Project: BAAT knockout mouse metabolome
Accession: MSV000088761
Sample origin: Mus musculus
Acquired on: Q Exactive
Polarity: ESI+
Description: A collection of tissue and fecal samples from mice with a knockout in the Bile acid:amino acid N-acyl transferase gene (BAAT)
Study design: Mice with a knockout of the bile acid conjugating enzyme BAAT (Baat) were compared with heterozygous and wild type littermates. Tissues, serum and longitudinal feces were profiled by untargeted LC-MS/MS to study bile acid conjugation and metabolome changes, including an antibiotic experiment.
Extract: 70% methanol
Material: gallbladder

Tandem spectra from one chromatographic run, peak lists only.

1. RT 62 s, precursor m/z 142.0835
142.084(34.20)
136.953(6.25)
131.974(94.87)
125.057(6.82)
125.046(3.95)
118.967(51.32)
118.943(3.91)
115.979(2.27)
113.964(100.00)
108.958(9.42)
100.062(2.82)
100.051(4.78)
97.051(2.54)
90.948(33.25)
86.035(3.30)
85.051(2.55)
74.953(3.35)
72.937(78.27)
60.045(2.30)
59.930(18.46)
57.045(2.72)
56.942(76.03)
55.935(3.86)

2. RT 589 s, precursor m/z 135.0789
135.079(75.93)
94.052(100.00)
93.045(86.18)
68.037(6.50)
56.976(5.15)
